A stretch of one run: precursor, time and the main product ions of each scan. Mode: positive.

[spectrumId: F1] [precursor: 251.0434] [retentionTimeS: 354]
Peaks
75.0240, 97 | 114.9525, 47 | 119.9335, 76 |
133.0134, 47 | 148.9783, 69 | 150.9811, 43 |
167.0724, 57 | 169.0290, 45 | 188.9695, 71 |
192.0651, 45 | 199.9853, 52 | 206.0045, 71 |
210.0126, 55 | 224.9930, 202 | 225.0434, 130 |
226.9608, 78 | 227.0196, 59 | 234.1246, 74 |
241.0276, 43 | 243.0013, 52 | 244.0229, 71 |
251.0437, 999
$$$$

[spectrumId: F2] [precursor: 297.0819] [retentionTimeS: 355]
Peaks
176.9846, 78 | 191.0030, 163 | 202.9993, 73 |
207.0313, 142 | 209.0118, 361 | 210.9921, 79 |
221.0070, 91 | 223.0271, 110 | 225.0431, 768 |
226.0437, 88 | 227.0211, 180 | 248.9881, 306 |
251.0429, 254 | 265.0220, 259 | 266.0242, 87 |
266.9989, 790 | 267.9972, 164 | 281.0509, 775 |
282.0520, 328 | 283.0324, 999 | 284.0312, 270 |
285.0245, 135
$$$$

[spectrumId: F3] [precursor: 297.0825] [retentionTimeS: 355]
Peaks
179.0019, 65 | 190.9977, 106 | 192.9797, 83 |
196.9743, 117 | 207.0301, 238 | 209.0110, 330 |
221.0136, 71 | 223.0277, 161 | 225.0433, 700 |
226.0445, 112 | 227.0229, 161 | 228.9992, 70 |
248.9866, 213 | 265.0197, 371 | 266.9990, 818 |
267.9987, 159 | 268.9986, 81 | 281.0508, 760 |
282.0537, 87 | 283.0305, 999 | 284.0316, 159 |
285.0243, 125
$$$$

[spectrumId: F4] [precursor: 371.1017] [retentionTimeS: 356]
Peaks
91.0571, 451 | 149.0439, 126 | 167.0556, 109 |
225.0452, 105 | 250.9641, 92 | 267.0005, 344 |
267.9886, 86 | 268.9776, 182 | 269.9794, 86 |
270.9741, 77 | 281.0538, 111 | 283.0340, 71 |
284.0269, 59 | 285.0098, 788 | 286.0111, 102 |
287.0073, 164 | 299.0634, 302 | 300.0596, 92 |
303.0192, 104 | 355.0691, 999 | 356.0717, 291 |
357.0696, 156
$$$$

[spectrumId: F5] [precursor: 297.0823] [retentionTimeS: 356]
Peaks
91.0613, 112 | 176.9831, 97 | 177.0498, 91 |
190.9980, 274 | 194.9974, 115 | 207.0298, 303 |
209.0111, 350 | 223.0300, 164 | 225.0425, 561 |
226.0419, 203 | 227.0271, 125 | 229.0022, 237 |
248.9877, 183 | 265.0226, 438 | 266.9995, 986 |
268.0025, 240 | 268.9966, 232 | 281.0484, 423 |
282.0634, 120 | 283.0302, 999 | 284.0054, 115 |
284.0319, 175
$$$$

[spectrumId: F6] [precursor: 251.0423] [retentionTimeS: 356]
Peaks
75.0274, 66 | 91.0582, 152 | 118.9858, 40 |
130.9897, 56 | 133.0099, 84 | 133.9688, 47 |
150.9744, 40 | 151.0197, 67 | 157.0015, 40 |
167.0021, 52 | 167.0330, 69 | 167.0612, 52 |
168.9840, 52 | 206.9818, 76 | 214.0388, 46 |
224.0286, 93 | 225.0404, 147 | 227.0322, 42 |
241.0164, 51 | 242.0350, 46 | 243.0268, 47 |
251.0415, 999
$$$$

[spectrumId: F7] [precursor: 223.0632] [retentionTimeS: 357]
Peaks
101.9791, 274 | 126.9671, 209 | 149.0236, 220 |
155.9776, 143 | 159.9436, 187 | 169.9543, 154 |
178.9680, 307 | 180.8736, 143 | 184.9780, 220 |
197.9676, 241 | 207.0322, 637 | 209.0090, 571 |
223.0608, 999
$$$$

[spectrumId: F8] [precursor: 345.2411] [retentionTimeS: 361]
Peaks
107.0836, 89 | 133.9276, 85 | 194.9274, 105 |
198.8991, 77 | 202.1073, 77 | 203.8647, 81 |
222.0020, 85 | 246.0095, 93 | 276.8559, 85 |
277.9422, 93 | 285.1001, 149 | 296.9951, 77 |
301.9388, 117 | 302.9612, 101 | 321.0993, 157 |
324.0409, 97 | 324.1198, 93 | 330.1313, 109 |
343.1494, 97 | 343.2012, 97 | 343.2499, 85 |
345.2393, 999
$$$$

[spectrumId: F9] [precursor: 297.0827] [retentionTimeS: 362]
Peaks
93.0743, 196 | 135.0800, 137 | 164.9471, 131 |
182.9640, 137 | 191.9951, 190 | 195.9966, 125 |
207.0612, 149 | 210.0130, 196 | 212.0260, 143 |
225.0445, 238 | 227.0295, 190 | 231.9953, 166 |
249.9848, 232 | 250.9870, 161 | 255.8849, 131 |
266.9986, 999 | 268.9939, 196 | 281.0579, 589 |
282.0583, 244 | 283.0309, 268 | 288.3007, 166 |
295.2202, 131
$$$$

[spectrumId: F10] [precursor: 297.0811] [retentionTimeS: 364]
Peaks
80.9502, 405 | 83.0845, 688 | 84.9577, 324 |
140.9944, 338 | 141.0891, 297 | 159.0582, 405 |
177.0908, 324 | 207.0273, 364 | 221.0386, 297 |
225.0399, 446 | 235.1667, 297 | 236.9520, 486 |
248.9859, 446 | 257.2565, 338 | 265.0175, 324 |
266.9918, 729 | 281.0526, 837 | 283.0373, 999 |
284.0370, 661 | 285.0368, 310 | 294.9441, 391 |
295.1213, 918
$$$$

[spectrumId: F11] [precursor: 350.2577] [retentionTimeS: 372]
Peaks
81.0695, 124 | 95.0821, 141 | 105.0715, 135 |
112.0281, 310 | 121.0345, 130 | 131.0895, 135 |
148.9989, 169 | 161.0189, 135 | 212.1221, 175 |
221.2178, 164 | 223.0089, 164 | 223.0520, 141 |
231.0920, 130 | 231.1419, 931 | 239.2396, 169 |
240.1414, 203 | 266.9240, 130 | 299.0605, 152 |
313.2035, 700 | 331.2108, 406 | 348.2919, 135 |
350.2566, 999
$$$$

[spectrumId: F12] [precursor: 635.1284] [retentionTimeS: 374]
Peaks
126.0896, 16 | 177.9906, 17 | 187.0616, 14 |
217.0541, 16 | 287.0753, 13 | 297.0732, 14 |
298.1168, 20 | 299.0603, 17 | 299.0816, 14 |
300.0655, 19 | 303.1187, 14 | 307.2233, 14 |
327.8003, 13 | 328.7349, 16 | 356.0705, 13 |
371.0509, 14 | 392.9012, 14 | 596.1526, 20 |
632.4771, 14 | 633.1799, 20 | 633.4067, 21 |
635.1308, 999
$$$$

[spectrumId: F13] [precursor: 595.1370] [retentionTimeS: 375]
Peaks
190.9987, 116 | 207.0309, 142 | 223.0650, 361 |
224.0616, 97 | 225.0438, 717 | 226.0413, 134 |
227.0278, 128 | 248.9904, 107 | 266.9984, 406 |
267.9967, 163 | 281.0517, 390 | 283.0308, 138 |
283.0532, 128 | 285.0124, 290 | 297.0800, 375 |
299.0598, 999 | 300.0619, 376 | 301.0592, 215 |
355.0693, 695 | 356.0705, 225 | 357.0746, 182 |
371.1051, 159
$$$$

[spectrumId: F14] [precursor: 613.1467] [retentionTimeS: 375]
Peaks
207.0304, 145 | 209.0090, 98 | 223.0628, 493 |
225.0416, 740 | 226.0432, 180 | 227.0274, 79 |
267.0012, 118 | 281.0518, 244 | 283.0326, 90 |
285.0123, 119 | 286.0116, 76 | 297.0818, 282 |
298.0810, 75 | 299.0627, 999 | 300.0598, 194 |
301.0590, 110 | 355.0702, 562 | 356.0682, 137 |
357.0638, 70 | 371.1004, 235 | 373.0857, 81 |
430.0932, 70
$$$$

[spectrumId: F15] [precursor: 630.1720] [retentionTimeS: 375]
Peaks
207.0324, 208 | 209.0099, 202 | 223.0654, 999 |
225.0433, 941 | 226.0429, 168 | 227.0359, 220 |
265.0200, 327 | 266.9938, 486 | 281.0485, 208 |
283.0316, 406 | 285.0090, 254 | 286.9956, 177 |
297.0799, 605 | 298.0831, 281 | 299.0598, 999 |
300.0594, 605 | 301.0614, 217 | 355.0623, 806 |
356.0680, 412 | 371.1006, 684 | 373.0707, 205 |
429.0949, 177
$$$$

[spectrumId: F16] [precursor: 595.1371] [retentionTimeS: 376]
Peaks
91.0602, 52 | 207.0278, 111 | 209.0115, 125 |
223.0635, 299 | 225.0444, 306 | 226.0385, 123 |
265.0167, 56 | 266.9955, 102 | 268.9827, 83 |
281.0537, 268 | 282.0508, 47 | 283.0337, 171 |
285.0065, 193 | 297.0852, 283 | 299.0619, 999 |
300.0654, 226 | 301.0586, 155 | 355.0699, 513 |
356.0675, 199 | 357.0670, 98 | 371.0947, 125 |
374.0736, 49
$$$$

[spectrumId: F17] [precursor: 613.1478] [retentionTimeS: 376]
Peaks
207.0335, 159 | 223.0673, 364 | 224.0663, 85 |
225.0425, 431 | 226.0459, 139 | 227.0334, 92 |
265.0195, 111 | 267.0016, 116 | 268.9797, 71 |
281.0501, 240 | 283.0342, 106 | 285.0118, 116 |
297.0838, 336 | 298.0770, 103 | 299.0616, 999 |
300.0629, 194 | 301.0581, 83 | 355.0670, 571 |
356.0697, 230 | 357.0728, 170 | 371.0988, 156 |
373.0857, 99
$$$$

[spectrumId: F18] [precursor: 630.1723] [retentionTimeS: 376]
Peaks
209.0128, 110 | 223.0613, 264 | 224.0633, 232 |
225.0439, 480 | 227.0212, 129 | 227.0444, 113 |
267.0038, 97 | 268.0034, 100 | 281.0485, 609 |
283.0307, 271 | 285.0037, 206 | 297.0830, 264 |
299.0623, 999 | 300.0594, 280 | 301.0580, 332 |
355.0695, 641 | 356.0733, 200 | 371.1044, 319 |
373.0628, 132 | 373.1031, 135 | 400.9814, 145 |
430.0746, 97
$$$$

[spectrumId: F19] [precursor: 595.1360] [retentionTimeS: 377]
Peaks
80.9484, 130 | 207.0242, 97 | 223.0572, 108 |
225.0444, 320 | 245.0250, 104 | 263.9893, 100 |
267.0034, 204 | 269.0012, 89 | 281.0550, 357 |
281.3241, 119 | 283.0293, 134 | 285.0108, 93 |
297.0861, 353 | 298.0855, 152 | 299.0604, 999 |
300.0665, 290 | 327.9182, 104 | 355.0705, 334 |
356.0699, 264 | 374.0764, 100 | 387.1135, 89 |
589.0575, 97
$$$$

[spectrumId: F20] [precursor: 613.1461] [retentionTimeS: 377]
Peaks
132.9715, 75 | 190.9876, 78 | 194.9947, 93 |
209.0208, 166 | 223.0645, 336 | 224.0829, 125 |
225.0437, 758 | 281.0522, 125 | 283.0268, 115 |
285.0091, 198 | 297.0829, 123 | 299.0606, 662 |
300.0655, 130 | 355.0685, 999 | 356.0699, 241 |
357.0667, 138 | 371.1018, 233 | 386.7524, 95 |
429.0590, 95 | 429.0870, 183 | 430.0887, 183 |
441.4637, 83
$$$$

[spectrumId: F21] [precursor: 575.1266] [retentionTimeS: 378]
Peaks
101.0612, 32 | 153.0196, 37 | 223.1071, 42 |
225.0414, 62 | 239.1138, 42 | 289.0992, 39 |
313.7821, 28 | 317.9160, 39 | 318.9214, 42 |
323.1669, 35 | 325.9210, 40 | 357.0693, 35 |
384.9920, 34 | 400.4655, 34 | 475.0014, 30 |
485.4111, 39 | 493.2473, 30 | 500.7193, 34 |
520.1981, 52 | 573.1655, 137 | 573.3085, 50 |
575.1287, 999
$$$$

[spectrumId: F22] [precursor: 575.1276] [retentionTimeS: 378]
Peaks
80.9463, 57 | 110.0694, 79 | 174.0227, 54 |
190.8523, 57 | 211.0422, 79 | 221.1285, 120 |
227.0360, 105 | 267.1304, 105 | 268.9943, 98 |
317.0213, 51 | 361.2375, 92 | 365.8974, 51 |
390.9494, 54 | 453.6858, 127 | 521.3935, 86 |
533.7297, 63 | 544.0934, 54 | 555.9907, 76 |
567.9118, 60 | 573.1851, 108 | 573.3864, 57 |
575.1266, 999
$$$$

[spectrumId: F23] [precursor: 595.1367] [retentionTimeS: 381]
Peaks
207.0321, 167 | 209.0083, 117 | 223.0649, 303 |
224.0677, 83 | 225.0420, 506 | 226.0492, 86 |
227.0435, 67 | 248.9915, 70 | 252.9858, 70 |
265.0207, 87 | 267.0002, 244 | 281.0475, 234 |
283.0237, 66 | 285.0103, 95 | 297.0836, 205 |
299.0621, 999 | 300.0594, 180 | 301.0623, 66 |
355.0700, 462 | 356.0778, 144 | 358.0711, 66 |
371.1054, 58
$$$$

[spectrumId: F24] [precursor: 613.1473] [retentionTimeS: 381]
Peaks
207.0325, 47 | 209.0107, 55 | 223.0621, 440 |
224.0655, 77 | 225.0430, 246 | 266.9966, 90 |
281.0521, 130 | 283.0331, 55 | 285.0083, 199 |
287.0067, 67 | 297.0835, 242 | 298.0808, 54 |
299.0612, 656 | 300.0618, 134 | 301.0587, 92 |
355.0694, 999 | 356.0708, 274 | 357.0703, 186 |
358.0661, 50 | 371.1002, 71 | 373.0857, 101 |
429.0844, 48
$$$$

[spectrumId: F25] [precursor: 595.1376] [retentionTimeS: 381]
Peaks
191.0045, 107 | 207.0315, 207 | 209.0204, 161 |
223.0661, 340 | 224.0607, 104 | 225.0438, 637 |
226.0515, 66 | 227.0264, 110 | 265.0198, 122 |
268.9831, 107 | 281.0498, 233 | 282.0424, 62 |
285.0134, 195 | 297.0792, 310 | 298.0834, 154 |
299.0629, 999 | 300.0612, 283 | 301.0550, 165 |
355.0702, 504 | 356.0677, 98 | 357.0725, 64 |
371.0908, 63
$$$$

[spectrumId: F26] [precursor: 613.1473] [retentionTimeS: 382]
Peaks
167.0519, 51 | 207.0316, 46 | 223.0627, 359 |
224.0611, 54 | 225.0437, 335 | 227.0435, 46 |
267.0013, 71 | 267.9990, 39 | 281.0544, 125 |
285.0119, 91 | 297.0817, 224 | 298.0823, 67 |
299.0608, 649 | 300.0576, 177 | 301.0619, 56 |
355.0701, 999 | 356.0694, 168 | 357.0706, 118 |
358.0693, 40 | 371.1009, 79 | 373.0766, 68 |
429.0923, 60
$$$$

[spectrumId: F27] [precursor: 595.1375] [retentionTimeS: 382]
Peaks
207.0314, 491 | 208.0367, 145 | 209.0085, 171 |
211.1142, 188 | 223.0617, 346 | 224.0592, 140 |
225.0408, 670 | 226.0477, 215 | 267.0023, 416 |
281.0526, 486 | 284.0329, 158 | 285.0078, 438 |
297.0804, 473 | 298.0840, 250 | 299.0611, 999 |
300.0576, 237 | 301.0567, 302 | 355.0657, 723 |
356.0720, 149 | 357.0715, 202 | 371.1047, 184 |
551.0275, 131
$$$$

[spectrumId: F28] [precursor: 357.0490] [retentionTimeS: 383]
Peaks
97.1031, 338 | 113.0552, 422 | 117.9851, 394 |
123.1085, 450 | 125.0285, 352 | 225.0746, 436 |
229.8392, 394 | 230.1063, 338 | 236.0606, 450 |
261.0235, 366 | 291.1165, 422 | 315.0452, 422 |
320.0195, 661 | 323.9355, 450 | 324.9955, 338 |
326.0455, 633 | 332.2991, 999 | 341.0238, 605 |
348.0536, 450 | 355.0644, 380 | 355.2701, 478 |
357.0499, 591
$$$$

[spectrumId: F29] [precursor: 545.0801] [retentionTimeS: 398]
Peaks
168.0428, 22 | 185.0266, 21 | 248.8679, 26 |
277.0931, 30 | 279.9015, 30 | 297.0861, 22 |
328.8274, 23 | 362.0788, 22 | 372.7844, 28 |
377.1158, 29 | 384.8059, 25 | 390.8772, 26 |
415.0519, 26 | 439.7400, 26 | 451.4771, 31 |
478.9347, 29 | 486.1131, 28 | 498.7315, 27 |
500.2419, 28 | 503.1385, 32 | 543.3235, 30 |
545.0796, 999
$$$$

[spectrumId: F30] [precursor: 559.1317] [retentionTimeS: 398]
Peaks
80.9558, 8 | 151.9778, 6 | 223.0655, 16 |
225.0309, 6 | 269.9716, 6 | 287.0146, 5 |
301.0649, 14 | 308.3162, 6 | 355.0721, 13 |
357.0674, 18 | 358.0760, 6 | 371.0974, 8 |
372.0991, 7 | 373.0982, 7 | 375.1045, 7 |
429.0827, 7 | 510.9924, 5 | 559.1306, 999
$$$$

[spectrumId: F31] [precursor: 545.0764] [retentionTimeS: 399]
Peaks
168.9722, 127 | 184.8858, 112 | 185.9409, 156 |
217.0402, 102 | 225.0787, 83 | 227.0580, 97 |
247.0865, 122 | 256.8700, 102 | 258.8168, 175 |
273.0374, 88 | 281.0233, 112 | 295.7740, 83 |
301.0658, 83 | 343.9588, 117 | 367.0915, 83 |
378.0769, 127 | 383.0443, 166 | 387.9424, 88 |
400.8816, 127 | 442.4991, 97 | 482.4705, 127 |
545.0786, 999
$$$$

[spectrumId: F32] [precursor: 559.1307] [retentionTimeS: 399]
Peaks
209.0280, 6 | 223.0633, 14 | 224.0640, 9 |
225.0599, 13 | 227.0387, 9 | 301.0552, 6 |
356.0695, 5 | 357.0660, 14 | 373.1006, 16 |
559.1309, 999
$$$$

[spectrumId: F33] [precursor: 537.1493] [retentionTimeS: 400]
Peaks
191.0005, 129 | 207.0320, 256 | 209.0112, 203 |
223.0635, 537 | 224.0643, 103 | 225.0428, 853 |
226.0434, 148 | 227.0255, 107 | 266.9987, 320 |
268.9795, 168 | 281.0505, 200 | 283.0304, 123 |
285.0093, 460 | 286.0111, 102 | 299.0616, 603 |
300.0621, 145 | 355.0699, 999 | 356.0701, 299 |
357.0688, 183 | 371.1006, 642 | 372.1011, 238 |
373.0940, 142
$$$$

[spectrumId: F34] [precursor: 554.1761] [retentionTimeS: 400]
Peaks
191.0009, 110 | 207.0324, 318 | 209.0107, 224 |
223.0633, 861 | 224.0646, 176 | 225.0428, 999 |
226.0438, 209 | 227.0372, 115 | 266.9995, 252 |
281.0497, 198 | 283.0334, 111 | 285.0096, 299 |
288.0512, 131 | 297.0826, 201 | 299.0614, 644 |
300.0630, 155 | 355.0702, 792 | 356.0714, 207 |
357.0687, 152 | 371.1010, 712 | 372.1014, 247 |
373.0966, 141
$$$$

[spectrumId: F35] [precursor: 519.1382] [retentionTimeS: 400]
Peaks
147.0643, 122 | 149.0441, 335 | 167.0556, 374 |
223.0629, 66 | 225.0430, 147 | 226.0438, 59 |
239.0936, 96 | 248.9889, 56 | 265.0163, 77 |
266.9992, 104 | 281.0507, 235 | 282.0501, 66 |
283.0306, 188 | 299.0620, 999 | 300.0629, 260 |
301.0598, 159 | 326.9651, 106 | 344.9750, 220 |
359.0280, 147 | 415.0364, 309 | 416.0358, 104 |
417.0365, 58
$$$$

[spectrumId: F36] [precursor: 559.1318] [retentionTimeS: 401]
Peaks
207.0325, 6 | 223.0640, 14 | 224.0650, 8 |
225.0439, 21 | 226.0453, 9 | 227.0405, 14 |
283.0479, 6 | 288.0527, 23 | 289.0504, 11 |
299.0645, 12 | 300.0625, 6 | 301.0588, 13 |
355.0711, 8 | 356.0703, 8 | 357.0686, 23 |
358.0641, 7 | 371.1007, 8 | 372.1024, 7 |
373.1002, 17 | 374.0990, 8 | 559.1321, 999
$$$$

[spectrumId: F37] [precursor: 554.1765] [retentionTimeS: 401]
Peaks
191.0007, 141 | 207.0319, 295 | 209.0116, 193 |
223.0637, 901 | 224.0633, 176 | 225.0430, 999 |
226.0434, 200 | 227.0262, 100 | 266.9996, 233 |
281.0514, 206 | 283.0307, 125 | 285.0105, 345 |
288.0530, 130 | 297.0818, 196 | 299.0618, 629 |
300.0632, 163 | 355.0703, 777 | 356.0708, 237 |
357.0690, 146 | 371.1015, 796 | 372.1016, 211 |
373.0972, 153
$$$$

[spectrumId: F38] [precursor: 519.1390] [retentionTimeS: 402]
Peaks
91.0558, 55 | 147.0665, 71 | 149.0441, 340 |
167.0552, 322 | 207.0324, 59 | 223.0623, 82 |
225.0419, 83 | 239.0934, 75 | 265.0164, 50 |
266.9963, 94 | 281.0510, 238 | 283.0296, 54 |
299.0618, 999 | 300.0637, 202 | 301.0587, 146 |
344.9763, 157 | 346.9788, 50 | 359.0271, 157 |
415.0363, 252 | 416.0355, 106 | 417.0298, 74 |
503.0985, 48
$$$$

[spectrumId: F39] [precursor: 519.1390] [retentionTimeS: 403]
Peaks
91.0569, 143 | 147.0635, 189 | 149.0446, 333 |
167.0548, 368 | 168.0583, 65 | 221.0881, 58 |
223.0691, 87 | 225.0412, 108 | 239.0935, 148 |
266.9983, 60 | 281.0516, 129 | 282.0521, 51 |
283.0344, 60 | 299.0618, 999 | 300.0623, 265 |
301.0593, 115 | 344.9764, 198 | 359.0281, 227 |
360.0295, 47 | 415.0364, 328 | 416.0384, 110 |
417.0250, 70
$$$$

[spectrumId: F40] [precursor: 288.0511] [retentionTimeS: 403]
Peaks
114.9525, 114 | 133.0138, 93 | 167.0532, 118 |
185.0161, 204 | 188.9479, 111 | 201.0615, 93 |
207.0288, 121 | 213.8762, 83 | 214.1266, 142 |
223.1591, 97 | 225.0509, 180 | 226.0425, 114 |
227.0471, 83 | 243.0021, 111 | 251.0476, 86 |
253.0262, 86 | 264.9665, 86 | 266.9456, 121 |
281.0052, 187 | 282.0182, 121 | 284.9595, 145 |
288.0525, 999
$$$$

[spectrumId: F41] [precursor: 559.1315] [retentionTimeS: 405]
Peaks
80.9470, 7 | 207.9563, 6 | 209.0312, 16 |
211.0065, 10 | 218.0369, 6 | 224.0728, 14 |
227.0410, 7 | 266.3337, 7 | 275.9385, 7 |
282.0568, 7 | 283.0429, 9 | 284.0526, 9 |
285.0128, 7 | 299.0690, 8 | 301.0769, 7 |
355.0697, 11 | 357.0797, 13 | 372.1068, 12 |
373.0992, 26 | 374.0984, 9 | 406.8485, 6 |
559.1293, 999
$$$$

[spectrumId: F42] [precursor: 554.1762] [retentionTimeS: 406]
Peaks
208.0316, 182 | 209.0126, 365 | 223.0665, 904 |
225.0419, 749 | 226.0430, 214 | 227.0366, 230 |
228.0216, 151 | 265.0145, 155 | 266.9976, 428 |
268.0019, 135 | 268.9746, 143 | 281.0539, 186 |
297.0827, 270 | 299.0226, 170 | 299.0626, 638 |
301.0677, 190 | 326.0381, 123 | 355.0677, 999 |
356.0690, 182 | 359.0210, 135 | 371.1006, 837 |
372.1013, 297
$$$$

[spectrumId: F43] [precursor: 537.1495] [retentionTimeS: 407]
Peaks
141.0238, 92 | 149.0437, 112 | 190.9964, 100 |
209.0096, 185 | 214.9931, 97 | 223.0618, 292 |
225.0418, 472 | 226.0453, 112 | 227.0236, 92 |
228.0245, 117 | 266.9977, 125 | 267.9965, 110 |
285.0064, 260 | 286.0021, 105 | 299.0627, 325 |
355.0715, 999 | 356.0706, 150 | 357.0697, 192 |
359.0223, 112 | 371.1008, 465 | 372.1083, 167 |
373.1011, 182
$$$$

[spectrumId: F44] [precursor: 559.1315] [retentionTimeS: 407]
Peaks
100.0740, 13 | 166.0341, 13 | 174.9929, 8 |
214.0751, 9 | 218.9273, 8 | 223.0649, 16 |
225.0578, 19 | 226.0416, 13 | 227.0437, 8 |
238.0159, 8 | 279.9652, 11 | 285.0160, 12 |
299.0810, 19 | 301.0546, 8 | 355.0634, 12 |
356.0650, 10 | 357.0616, 24 | 371.0971, 14 |
373.0971, 22 | 460.0461, 9 | 518.1460, 9 |
559.1313, 999
$$$$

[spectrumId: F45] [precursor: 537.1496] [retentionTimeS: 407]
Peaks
91.0567, 136 | 192.9973, 175 | 207.0294, 323 |
209.0123, 152 | 223.0614, 812 | 224.0648, 140 |
225.0427, 599 | 227.0345, 241 | 267.0012, 291 |
268.9797, 222 | 281.0535, 202 | 285.0095, 478 |
299.0589, 688 | 301.0623, 194 | 326.9995, 140 |
355.0687, 999 | 356.0633, 179 | 357.0643, 237 |
371.1017, 622 | 372.0994, 311 | 373.1008, 299 |
445.1390, 159
$$$$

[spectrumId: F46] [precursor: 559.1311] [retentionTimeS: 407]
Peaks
159.1151, 12 | 223.0583, 14 | 223.8940, 12 |
224.0631, 13 | 225.8445, 10 | 227.0466, 15 |
229.0198, 12 | 255.8521, 13 | 285.0184, 24 |
288.0049, 10 | 292.0012, 11 | 300.0803, 11 |
301.0623, 18 | 360.9247, 11 | 373.1248, 11 |
374.0920, 18 | 415.0343, 11 | 447.1228, 14 |
450.3786, 10 | 510.6638, 10 | 557.1728, 18 |
559.1326, 999
$$$$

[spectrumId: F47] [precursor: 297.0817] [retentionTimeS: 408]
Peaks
153.0112, 225 | 170.0346, 235 | 178.9602, 206 |
181.1603, 235 | 191.0015, 313 | 195.0036, 304 |
196.9187, 264 | 207.0307, 421 | 208.9946, 225 |
210.0116, 323 | 210.9939, 274 | 215.9349, 206 |
218.8591, 284 | 225.0462, 588 | 248.9879, 372 |
262.0200, 284 | 267.0013, 558 | 281.0447, 411 |
282.9907, 215 | 283.0297, 999 | 284.0331, 685 |
295.2922, 235
$$$$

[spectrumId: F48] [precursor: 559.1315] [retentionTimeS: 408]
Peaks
97.0652, 11 | 166.0616, 11 | 223.0664, 17 |
224.0661, 17 | 226.0360, 9 | 227.0491, 9 |
261.0850, 13 | 280.0625, 12 | 284.0398, 11 |
287.0036, 14 | 299.0682, 16 | 300.0656, 24 |
301.0568, 14 | 356.0752, 16 | 357.0670, 10 |
361.1907, 12 | 402.9610, 12 | 407.0058, 10 |
426.9740, 9 | 486.7482, 9 | 544.7789, 9 |
559.1317, 999
$$$$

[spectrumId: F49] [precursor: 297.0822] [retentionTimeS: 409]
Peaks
80.9499, 323 | 124.0017, 146 | 171.0158, 131 |
178.9984, 177 | 190.9987, 247 | 207.0327, 197 |
210.9849, 394 | 223.0282, 182 | 225.0474, 686 |
227.0299, 217 | 228.0201, 343 | 248.9832, 177 |
265.0202, 338 | 267.0022, 999 | 269.0019, 141 |
281.0520, 994 | 282.0630, 313 | 283.0294, 989 |
284.0247, 141 | 285.0299, 166 | 294.2026, 172 |
297.0815, 172
$$$$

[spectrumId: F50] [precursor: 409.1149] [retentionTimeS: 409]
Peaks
82.9429, 21 | 206.9428, 30 | 226.0462, 41 |
227.0257, 21 | 237.9546, 30 | 267.1203, 47 |
298.0744, 27 | 299.0764, 20 | 313.2032, 32 |
314.8940, 20 | 322.8333, 30 | 353.0453, 43 |
361.0182, 34 | 395.8617, 32 | 407.1890, 34 |
407.2827, 45 | 409.1140, 999
$$$$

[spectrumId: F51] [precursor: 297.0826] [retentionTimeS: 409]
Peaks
75.0231, 202 | 149.1315, 123 | 170.9454, 148 |
200.8590, 172 | 202.0355, 128 | 204.8847, 123 |
207.0274, 192 | 209.0058, 266 | 210.0200, 118 |
225.0430, 748 | 233.9170, 138 | 235.0955, 148 |
248.9848, 350 | 257.2509, 153 | 265.0207, 167 |
265.0469, 143 | 267.0005, 999 | 268.0157, 138 |
281.0498, 905 | 282.0458, 162 | 283.0306, 694 |
288.0802, 133
$$$$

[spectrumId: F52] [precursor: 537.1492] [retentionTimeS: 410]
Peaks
159.0023, 135 | 167.0562, 169 | 223.0618, 334 |
224.0623, 254 | 225.0459, 999 | 265.0198, 123 |
266.9964, 271 | 268.9732, 144 | 269.9754, 140 |
285.0105, 131 | 285.0321, 119 | 286.0039, 157 |
291.1700, 152 | 299.0620, 580 | 300.0595, 127 |
316.9759, 114 | 355.0672, 618 | 356.0663, 309 |
357.0710, 322 | 371.1004, 444 | 373.0989, 114 |
430.0928, 157
$$$$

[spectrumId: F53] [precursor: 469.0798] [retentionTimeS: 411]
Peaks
80.9483, 29 | 84.0845, 37 | 156.8913, 36 |
163.1468, 33 | 210.0304, 24 | 219.9391, 25 |
224.0658, 40 | 225.0473, 33 | 226.0737, 39 |
227.0420, 77 | 261.0323, 40 | 278.9386, 21 |
280.2251, 63 | 289.0359, 24 | 358.8641, 23 |
362.0400, 24 | 367.7259, 27 | 393.3045, 28 |
405.0118, 25 | 431.0514, 23 | 440.8220, 23 |
469.0807, 999
$$$$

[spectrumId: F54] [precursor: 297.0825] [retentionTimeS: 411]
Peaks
122.0878, 215 | 179.0033, 161 | 194.9776, 269 |
197.0156, 226 | 209.0100, 290 | 210.8840, 247 |
220.8836, 226 | 235.1145, 215 | 239.2429, 601 |
250.1634, 322 | 254.9714, 172 | 256.2594, 236 |
256.9002, 129 | 263.1320, 311 | 265.0177, 236 |
267.0004, 999 | 267.9999, 226 | 279.2283, 290 |
283.0255, 440 | 284.0051, 140 | 285.0072, 322
$$$$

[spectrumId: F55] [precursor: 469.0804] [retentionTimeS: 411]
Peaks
97.0665, 40 | 168.0360, 33 | 193.0026, 40 |
207.0301, 40 | 213.8904, 57 | 229.0171, 35 |
237.1291, 35 | 253.0259, 48 | 258.9364, 38 |
261.0321, 52 | 262.8637, 47 | 278.1414, 55 |
281.1294, 33 | 284.9571, 37 | 290.0038, 38 |
293.8582, 37 | 373.7298, 37 | 375.9157, 35 |
380.7479, 50 | 395.1091, 38 | 432.0928, 53 |
469.0815, 999
$$$$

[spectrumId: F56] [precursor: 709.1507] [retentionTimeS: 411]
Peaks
140.0043, 47 | 158.9046, 53 | 167.0541, 60 |
225.0426, 140 | 226.0428, 89 | 227.0390, 74 |
250.9841, 45 | 281.0616, 62 | 285.0305, 72 |
300.0482, 45 | 324.1519, 51 | 326.9018, 55 |
370.7814, 58 | 372.0930, 66 | 373.0854, 60 |
381.2991, 49 | 385.4014, 47 | 429.1058, 70 |
431.0851, 90 | 560.8677, 66 | 582.8887, 49 |
709.1476, 999
$$$$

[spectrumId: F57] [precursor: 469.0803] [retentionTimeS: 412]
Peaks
152.1549, 66 | 184.8925, 48 | 191.0022, 50 |
200.9483, 79 | 207.0283, 108 | 208.0292, 66 |
208.9220, 55 | 218.9939, 50 | 223.0752, 66 |
225.0558, 106 | 226.0299, 53 | 234.9207, 50 |
249.1137, 61 | 288.9235, 69 | 301.0589, 66 |
302.8304, 50 | 329.0751, 77 | 418.9696, 61 |
425.2853, 53 | 429.0886, 53 | 467.1295, 66 |
469.0793, 999
$$$$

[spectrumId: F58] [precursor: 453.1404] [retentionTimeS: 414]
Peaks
109.1013, 40 | 153.0385, 52 | 193.0003, 28 |
215.1254, 31 | 223.0703, 36 | 233.8949, 49 |
241.9902, 39 | 253.1113, 30 | 254.8241, 33 |
282.9930, 34 | 286.9299, 40 | 299.0562, 30 |
311.1472, 31 | 321.1320, 34 | 346.0067, 33 |
360.0629, 33 | 363.0236, 28 | 410.1488, 37 |
433.0896, 30 | 433.2199, 28 | 435.0725, 37 |
453.1433, 999
$$$$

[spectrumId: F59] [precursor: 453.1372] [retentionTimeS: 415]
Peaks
98.1092, 36 | 151.0403, 43 | 153.0387, 51 |
162.9057, 49 | 174.9904, 34 | 203.0836, 36 |
216.0288, 65 | 279.1016, 33 | 282.0596, 38 |
289.9011, 34 | 293.2054, 40 | 300.0628, 33 |
323.8220, 38 | 326.8071, 45 | 328.9927, 38 |
361.0309, 34 | 361.2678, 34 | 363.0255, 69 |
389.0301, 51 | 395.1631, 38 | 412.9467, 40 |
453.1407, 999
$$$$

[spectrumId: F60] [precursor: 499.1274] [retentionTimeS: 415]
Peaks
154.9763, 22 | 185.0088, 37 | 192.9781, 30 |
224.0659, 40 | 225.0774, 37 | 238.0833, 30 |
239.0751, 46 | 250.9894, 25 | 271.2274, 24 |
283.0291, 22 | 301.8036, 22 | 312.9823, 33 |
319.9441, 30 | 355.1230, 38 | 356.0693, 50 |
361.0485, 26 | 409.8203, 24 | 420.9767, 22 |
425.0826, 26 | 431.0916, 52 | 432.0779, 51 |
499.1291, 999
$$$$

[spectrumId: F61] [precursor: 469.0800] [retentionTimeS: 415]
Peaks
101.0566, 28 | 125.0349, 25 | 226.0183, 25 |
227.0377, 30 | 246.8470, 23 | 252.8858, 20 |
278.1538, 31 | 284.8170, 28 | 311.0724, 40 |
323.0345, 25 | 350.9987, 25 | 411.8129, 23 |
437.1496, 18 | 469.0830, 999
$$$$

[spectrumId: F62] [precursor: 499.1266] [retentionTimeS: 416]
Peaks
125.0318, 9 | 125.0970, 8 | 130.9997, 8 |
137.1370, 7 | 198.9551, 8 | 209.0049, 7 |
224.9901, 7 | 225.0627, 10 | 226.0470, 8 |
227.0437, 10 | 237.0825, 27 | 238.0809, 9 |
239.0735, 20 | 342.0155, 9 | 361.0269, 31 |
369.0573, 7 | 402.9675, 11 | 430.8068, 7 |
432.0868, 18 | 433.0809, 12 | 461.3877, 7 |
499.1275, 999
$$$$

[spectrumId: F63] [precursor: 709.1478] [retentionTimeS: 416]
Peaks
191.0068, 14 | 207.0379, 15 | 208.0315, 20 |
209.0107, 15 | 223.0618, 52 | 224.0665, 14 |
225.0409, 30 | 226.0409, 25 | 227.0231, 12 |
266.9958, 12 | 285.0153, 13 | 299.0571, 22 |
299.0789, 27 | 301.0529, 22 | 355.0645, 25 |
356.0604, 15 | 356.0841, 22 | 373.0721, 21 |
373.0939, 17 | 429.0886, 18 | 431.1018, 18 |
709.1480, 999
$$$$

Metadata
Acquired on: maXis
This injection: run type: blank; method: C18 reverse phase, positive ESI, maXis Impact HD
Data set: HMP cultures full set
Keywords: bacteria, cultures, gut
